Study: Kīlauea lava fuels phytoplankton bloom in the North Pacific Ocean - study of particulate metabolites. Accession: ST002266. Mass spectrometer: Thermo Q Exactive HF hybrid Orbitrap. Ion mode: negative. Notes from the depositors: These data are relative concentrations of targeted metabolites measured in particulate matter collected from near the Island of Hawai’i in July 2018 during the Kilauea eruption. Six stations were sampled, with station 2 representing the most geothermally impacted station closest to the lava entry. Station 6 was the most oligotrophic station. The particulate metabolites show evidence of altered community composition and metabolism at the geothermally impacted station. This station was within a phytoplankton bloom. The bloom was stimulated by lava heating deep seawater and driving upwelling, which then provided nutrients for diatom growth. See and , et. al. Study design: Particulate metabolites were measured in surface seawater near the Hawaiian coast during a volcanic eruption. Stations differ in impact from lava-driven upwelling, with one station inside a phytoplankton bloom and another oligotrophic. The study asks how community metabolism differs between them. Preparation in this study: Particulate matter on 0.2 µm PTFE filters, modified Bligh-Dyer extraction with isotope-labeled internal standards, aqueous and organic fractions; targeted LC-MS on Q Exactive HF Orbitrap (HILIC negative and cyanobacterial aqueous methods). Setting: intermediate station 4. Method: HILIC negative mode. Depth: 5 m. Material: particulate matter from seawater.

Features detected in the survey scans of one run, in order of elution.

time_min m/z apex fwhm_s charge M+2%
21.15 60.947 1.8e5 7 - -
21.15 92.966 8.5e4 7 - -
21.15 283.630 7.8e4 38 - -
21.16 61.003 2.4e5 12 - -
21.16 161.979 8.9e4 59 - -
21.16 117.018 6.7e4 18 - -
21.16 139.937 5.8e4 6 - -
21.18 271.901 8.2e4 7 - -
21.19 114.935 3.0e5 6 - -
21.19 143.107 2.4e5 123 - -
21.19 61.010 1.4e5 13 - -
21.19 227.736 1.3e5 25 - -
21.24 212.835 9.1e4 9 - -
21.24 250.923 7.8e4 11 - -
21.25 61.017 3.3e5 6 - -
21.25 95.024 1.7e5 6 - -
21.25 82.029 1.4e5 8 - -
21.25 82.040 1.2e5 5 - -
21.25 107.024 1.2e5 6 - -
21.25 112.985 1.1e5 45 - -
21.25 326.875 7.4e4 8 - -
21.27 163.062 2.2e5 5 - -
21.27 148.051 2.0e5 8 - -
21.27 92.024 1.9e5 8 - -
21.27 120.056 1.8e5 15 - -
21.27 60.967 1.7e5 10 - -
21.27 118.040 1.7e5 6 - -
21.27 105.045 1.6e5 6 - -
21.27 136.051 1.4e5 9 - -
21.27 108.019 1.2e5 8 - -
21.27 251.423 7.4e4 16 - -
21.27 138.913 6.4e4 11 - -
21.28 130.040 1.6e5 15 - -
21.30 131.035 3.3e5 5 - -
21.30 145.051 3.1e5 6 - -
21.30 157.051 1.8e5 5 - -
21.30 90.009 1.2e5 11 - -
21.30 159.067 1.2e5 8 - -
21.30 121.040 1.0e5 6 - -
21.30 162.067 8.6e4 10 - -
21.30 111.019 8.3e4 14 - -
21.31 249.971 9.5e4 18 - -
21.33 114.935 3.3e5 7 - -
21.33 129.091 1.0e5 98 - -
21.33 234.947 8.2e4 26 - -
21.35 61.009 9.9e4 16 - -
21.38 64.000 8.9e4 12 - -
21.38 237.125 6.6e4 8 - -
21.39 214.081 2.6e5 17 - -
21.41 158.008 2.5e5 17 - -
21.41 61.027 2.3e5 42 - -
21.41 130.983 1.9e5 18 - -
21.41 60.967 1.6e5 6 - -
21.41 270.066 7.0e4 10 - -
21.41 212.019 5.4e4 8 - -
21.42 156.000 1.1e5 10 - -
21.42 256.237 9.2e4 5 - -
21.45 95.979 8.7e4 9 - -
21.47 60.957 2.2e5 19 - -
21.47 224.878 1.5e5 6 - -
21.47 218.970 8.8e4 5 - -
21.47 161.979 6.8e4 8 - -
21.48 214.081 2.2e5 7 - -
21.48 227.732 1.3e5 15 - -
21.48 228.070 1.1e5 13 - -
21.48 92.959 1.0e5 9 - -
21.50 140.965 1.7e5 12 - -
21.53 165.078 3.6e5 3 - -
21.53 141.020 3.4e5 3 - -
